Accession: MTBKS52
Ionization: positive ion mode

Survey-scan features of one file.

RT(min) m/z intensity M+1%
2.11 246.152 2.4e1 -
2.11 191.957 6.4e0 -
2.14 158.964 4.4e1 -
2.14 306.044 1.9e1 -
2.14 159.958 5.1e0 -
2.15 120.081 7.1e0 -
2.16 201.008 1.4e1 -
2.17 203.142 1.8e1 -
2.17 130.971 2.7e1 -
2.18 155.001 2.8e1 -
2.19 481.097 1.6e1 -
2.19 145.051 1.5e1 -
2.20 568.127 2.1e1 -
2.21 114.971 1.0e1 -
2.22 189.049 9.1e0 -
2.22 120.089 5.1e0 -
2.24 158.963 3.5e1 -
2.24 186.960 1.6e1 -
2.24 150.057 1.3e1 -
2.24 142.966 1.2e1 -
2.25 111.020 1.6e1 -
2.26 127.042 7.1e0 -
2.26 297.091 6.1e0 -
2.27 155.007 3.6e1 -
2.27 203.142 4.5e1 -
2.27 160.081 2.4e1 -
2.29 100.511 7.1e0 -
2.30 141.058 1.2e1 -
2.30 109.029 1.1e1 -
2.30 268.122 6.1e0 -
2.31 102.094 2.4e1 -
2.31 143.960 9.1e0 -
2.32 145.929 7.4e0 -
2.32 115.975 5.1e0 -
2.33 111.023 1.6e1 -
2.33 166.091 1.0e1 -
2.35 243.050 5.2e0 -
2.37 120.080 1.0e1 -
2.38 128.952 2.6e1 -
2.38 111.019 1.5e1 -
2.38 215.146 1.5e1 -
2.38 169.014 6.9e0 -
2.39 115.966 1.5e1 -
2.41 100.114 6.1e0 -
2.43 100.510 8.1e0 -
2.44 376.154 8.4e0 -
2.45 169.053 4.5e1 -
2.45 162.032 1.1e1 -
2.45 112.959 9.1e0 -
2.46 155.009 2.8e1 -
2.46 102.093 2.4e1 -
2.46 111.023 1.7e1 -
2.46 157.055 1.0e1 -
2.46 114.972 7.1e0 -
2.49 149.956 7.1e0 -
2.50 187.964 6.1e0 -
2.52 161.963 1.1e1 -
2.53 189.956 2.4e1 -
2.55 131.049 3.9e1 -
2.55 103.057 2.3e1 -
2.56 452.177 2.1e1 -
2.56 115.970 1.1e1 -
2.56 117.950 8.1e0 -
2.56 112.018 7.1e0 -
2.56 107.049 5.1e0 -
2.57 155.008 2.6e1 -
2.58 110.016 6.1e0 -
2.60 348.186 8.7e0 -
2.60 137.063 4.6e1 -
2.60 111.023 2.0e1 -
2.60 186.963 1.6e1 -
2.60 142.961 8.1e0 -
2.60 219.133 6.1e0 -
2.60 130.012 6.1e0 -
2.61 434.161 4.3e1 -
2.61 128.955 3.9e1 -
2.61 130.970 3.5e1 -
2.61 201.012 1.5e1 -
2.61 111.988 1.1e1 -
2.61 313.909 6.1e0 -
2.61 116.068 5.4e0 -
2.62 332.208 6.1e0 -
2.63 368.094 4.4e1 -
2.63 295.140 1.8e1 -
2.64 102.096 2.2e1 -
2.66 201.014 2.0e1 -
2.66 107.069 9.1e0 -
2.67 133.090 1.6e1 -
2.67 320.058 9.1e0 -
2.69 142.966 8.1e0 -
2.70 169.982 6.1e0 -
2.70 110.015 6.1e0 -
2.71 231.089 4.5e1 -
2.71 110.020 9.1e0 -
2.71 158.087 6.1e0 -
2.73 107.073 6.1e0 -
2.74 185.986 1.8e1 -
2.74 143.965 1.0e1 -
2.74 145.933 9.1e0 -
2.75 186.966 2.5e1 -
2.77 155.001 3.4e1 -
2.77 158.010 1.1e1 -
2.77 195.131 7.1e0 -
2.77 246.146 1.8e1 -
2.78 159.030 3.6e1 -
2.78 111.993 8.9e0 -
2.78 116.073 8.1e0 -
2.79 100.504 1.2e1 -
2.79 149.955 6.6e0 -
2.81 120.082 9.1e0 -
2.83 111.022 1.6e1 -
2.83 177.061 1.4e1 -
2.83 115.966 9.5e0 -
2.85 231.975 1.7e1 -
2.86 102.094 2.4e1 -
2.87 132.105 1.4e1 -
2.87 322.099 6.1e0 -
2.88 189.127 3.3e1 -
2.89 155.003 2.8e1 -
2.90 127.041 7.1e0 -
2.90 159.965 6.1e0 -
2.91 111.019 2.5e1 -
2.91 111.983 1.1e1 -
2.91 145.937 9.1e0 -
2.91 185.000 7.0e0 -
2.93 229.150 1.4e1 -
2.93 135.105 3.3e1 -
2.93 476.192 1.2e1 -
2.93 112.960 8.1e0 -
2.94 243.137 3.4e1 -
2.94 342.220 1.8e1 -
2.94 114.969 8.1e0 -
2.96 332.217 1.5e1 -
2.98 169.987 9.1e0 -
2.99 110.020 8.1e0 -
3.01 128.955 3.7e1 -
3.01 182.990 1.4e1 -
3.02 201.012 1.7e1 -
3.02 100.503 7.3e0 -
3.03 496.187 6.1e0 -
3.04 298.101 4.7e1 -
3.04 130.968 3.3e1 -
3.04 100.511 7.1e0 -
3.05 115.968 1.6e1 -
3.06 131.068 8.1e0 -
3.08 145.971 8.1e0 -
3.09 184.978 7.1e0 -
3.10 155.004 3.5e1 -
3.11 127.042 1.5e1 -
3.11 103.043 8.0e0 -
3.11 117.939 6.5e0 -
3.12 112.017 8.2e0 -
3.15 102.094 2.3e1 -
3.16 158.005 9.1e0 -
3.16 145.957 8.1e0 -
3.16 184.984 6.2e0 -
3.17 128.953 3.7e1 -
3.17 116.077 6.1e0 -
3.19 156.987 6.2e0 -
3.20 130.971 3.5e1 -
3.20 158.002 1.1e1 -
3.20 110.023 9.1e0 -
3.22 231.063 1.7e1 -
3.23 249.077 4.5e1 -
3.23 443.039 1.6e1 -
3.25 237.125 2.1e1 -
3.25 158.092 8.1e0 -
3.26 744.181 8.4e0 -
3.27 128.955 3.6e1 -
3.27 208.946 6.1e0 -
3.28 110.020 1.1e1 -
3.32 170.059 1.9e1 -
3.32 201.020 1.0e1 -
3.32 142.967 8.1e0 -
3.32 111.022 2.7e1 -
3.32 169.053 1.8e1 -
3.33 128.959 2.7e1 -
3.34 155.000 2.9e1 -
3.34 261.145 2.7e1 -
3.34 757.223 2.5e1 -
3.34 133.085 1.6e1 -
3.34 195.128 1.0e1 -
3.35 156.976 7.1e0 -
3.35 758.199 6.1e0 -
3.36 227.171 1.4e1 -
3.36 727.184 1.2e1 -
3.37 205.096 1.4e1 -
3.37 112.022 1.1e1 -
3.38 599.161 4.0e1 -
3.38 201.014 2.0e1 -
3.39 357.210 1.6e1 -
3.39 743.229 1.4e1 -
3.39 169.982 8.1e0 -
3.41 552.582 6.1e0 -
3.42 147.047 4.5e1 -
3.42 138.059 7.9e0 -
3.45 102.096 2.1e1 -
3.47 114.980 1.4e1 -
3.47 112.017 1.3e1 -
3.47 158.004 1.2e1 -
3.48 155.005 4.2e1 -
3.48 107.076 8.1e0 -
3.48 201.014 1.6e1 -
3.48 193.933 6.1e0 -
3.49 115.969 1.5e1 -
3.49 357.216 8.1e0 -
3.52 142.969 1.0e1 -
3.53 457.107 1.1e1 -
3.53 158.008 8.1e0 -
3.54 139.967 8.6e0 -
3.54 691.132 6.1e0 -
3.55 347.138 3.6e1 -
3.55 127.077 1.7e1 -
3.56 117.961 7.1e0 -
3.57 279.141 4.4e1 -
3.57 436.175 3.1e1 -
3.57 377.181 1.3e1 -
3.58 102.093 2.8e1 -
3.58 100.510 1.0e1 -
3.59 293.118 2.4e1 -
3.59 155.002 3.1e1 -
3.59 680.083 3.0e1 -
3.59 597.142 2.7e1 -
3.60 634.057 4.5e1 -
3.60 1215.212 4.5e1 -
3.61 130.972 3.1e1 -
3.61 130.163 6.3e0 -
3.65 182.987 2.0e1 -
3.65 468.137 1.1e1 -
3.66 130.969 2.9e1 -
3.66 155.006 2.7e1 -
3.67 449.107 4.1e1 -
3.67 363.169 2.1e1 -
3.69 452.169 3.1e1 -
3.69 147.045 2.7e1 -
3.70 580.147 7.4e0 -
3.70 145.963 6.7e0 -
3.71 111.989 1.3e1 -
3.71 221.073 1.2e1 -
3.72 111.021 3.3e1 -
3.72 112.020 1.5e1 -
3.73 145.930 1.1e1 -
3.73 114.971 1.1e1 -
3.74 437.201 2.7e1 -
3.76 130.972 3.6e1 -
3.77 409.190 3.7e1 -
3.78 265.159 4.2e1 -
3.79 339.552 1.5e1 -
3.80 596.176 4.4e1 -
3.80 581.730 4.3e1 -
3.80 1794.363 3.1e1 106
3.80 924.621 2.2e1 -
3.80 318.035 2.1e1 -
3.80 1193.312 1.2e1 -
3.80 1213.218 1.2e1 -
3.80 182.992 9.0e0 -
3.81 634.571 1.8e1 -
3.81 683.068 1.7e1 -
3.81 647.158 9.1e0 -
3.81 682.065 1.5e1 -
3.82 338.554 2.8e1 -
3.83 727.210 4.1e1 -
3.84 155.008 2.6e1 -
3.85 113.969 4.2e1 -
3.86 603.132 3.9e1 -
3.86 319.039 8.1e0 -
3.86 604.116 1.3e1 -
3.86 111.983 8.9e0 -
3.86 114.975 7.5e0 -
3.87 564.158 2.7e1 -
3.87 600.594 2.6e1 -
3.88 473.251 1.0e1 -
3.88 1201.251 8.1e0 -
3.89 1129.308 4.6e1 -
3.92 758.195 1.3e1 -
3.92 111.992 1.0e1 -
3.92 666.070 3.8e1 -
3.92 627.156 3.6e1 -
3.92 633.138 3.4e1 -
3.92 615.169 3.3e1 -
3.92 155.005 3.0e1 -
3.92 407.178 1.6e1 -
3.92 668.104 1.0e1 -
3.93 447.097 1.7e1 -
3.94 663.067 1.2e1 -
3.94 182.984 1.2e1 -
3.94 107.069 7.1e0 -
3.95 102.096 2.5e1 -
3.95 185.995 1.3e1 -
3.95 114.974 8.1e0 -
3.96 128.956 2.8e1 -
3.96 186.959 2.2e1 -
3.97 758.210 1.4e1 -
3.97 143.966 9.1e0 -
3.98 175.154 2.9e1 -
3.98 263.153 7.9e0 -
3.98 112.966 7.6e0 -
3.99 130.973 2.6e1 -
3.99 145.960 7.7e0 -
4.00 201.011 2.1e1 -
4.02 443.149 3.6e1 -
4.02 111.021 2.4e1 -
4.02 158.001 1.2e1 -
4.03 159.979 6.1e0 -
4.03 182.986 1.7e1 -
4.04 667.097 2.3e1 -
4.04 604.119 1.1e1 -
4.05 593.112 3.6e1 -
4.05 433.293 2.0e1 -
4.06 1746.354 4.3e1 -
4.06 452.238 2.6e1 -
4.06 901.136 1.0e1 -
4.06 570.423 1.0e1 -
4.07 565.384 2.7e1 -
4.07 571.286 1.0e1 -
4.09 610.259 1.8e1 -
4.09 304.172 1.7e1 -
4.10 579.169 6.1e0 -
4.11 111.020 2.6e1 -
4.11 401.164 8.7e0 -
4.12 431.106 3.9e1 -
4.12 151.042 3.6e1 -
4.12 102.094 3.1e1 -
4.12 429.229 5.1e0 -
4.13 111.990 1.0e1 -
4.15 618.562 1.4e1 -
4.16 158.963 4.5e1 -
4.16 587.152 4.5e1 -
4.16 591.607 2.9e1 -
4.16 330.550 2.6e1 -
4.16 603.114 2.2e1 -
4.16 100.505 8.1e0 -
4.17 665.090 2.7e1 -
4.17 549.151 2.0e1 -
4.17 334.073 1.0e1 -
4.18 115.963 1.3e1 -
4.18 463.211 1.2e1 -
4.19 181.055 4.4e1 -
4.19 112.016 1.7e1 -
4.19 186.961 1.9e1 -
4.20 159.106 3.6e1 -
4.20 665.263 1.9e1 -
4.22 345.561 9.1e0 -
4.23 128.957 3.0e1 -
4.24 481.264 1.9e1 -
4.25 114.978 6.1e0 -
4.25 111.020 2.6e1 -
4.28 597.713 3.5e1 -
4.29 341.135 1.3e1 -
4.30 536.225 3.3e1 -
4.30 633.117 2.1e1 -
4.30 531.046 9.1e0 -
4.30 566.158 3.1e1 -
4.30 450.218 1.4e1 -
4.31 112.023 1.2e1 -
4.31 515.138 7.2e0 -
4.32 577.162 2.3e1 -
4.32 111.985 1.5e1 -
4.33 611.166 4.2e1 -
4.33 111.023 2.8e1 -
4.33 139.966 1.2e1 -
4.34 155.002 3.6e1 -
4.34 128.953 3.3e1 -
4.34 131.968 7.1e0 -
4.34 112.957 6.1e0 -
4.36 142.967 9.1e0 -
4.36 332.223 8.1e0 -
4.37 566.171 2.3e1 -
4.37 112.017 1.6e1 -
4.38 1566.291 2.2e1 -
4.38 567.165 1.7e1 -
4.39 755.175 4.6e1 -
4.39 185.990 1.4e1 -
4.40 1543.374 2.7e1 -
4.40 813.136 1.9e1 -
4.40 107.071 7.1e0 -
4.41 577.152 1.7e1 -
4.41 665.075 1.6e1 -
4.41 503.311 1.5e1 -
4.41 559.057 1.7e1 -
4.41 110.022 1.3e1 -
4.42 647.158 2.9e1 -
4.42 820.208 2.6e1 -
4.42 842.124 2.3e1 -
4.42 768.082 1.1e1 -
4.43 679.103 4.6e1 -
4.43 664.075 3.5e1 -
4.43 177.063 2.6e1 -
4.45 169.986 9.5e0 -
4.47 804.433 3.0e1 -
4.47 102.094 3.1e1 -
4.47 804.088 1.8e1 -
4.47 111.983 1.7e1 -
4.48 339.061 1.2e1 -
4.49 580.165 1.8e1 -
4.49 185.990 1.5e1 -
4.50 737.076 3.2e1 -
4.50 171.997 1.0e1 -
4.50 100.512 8.1e0 -
4.51 128.956 4.1e1 -
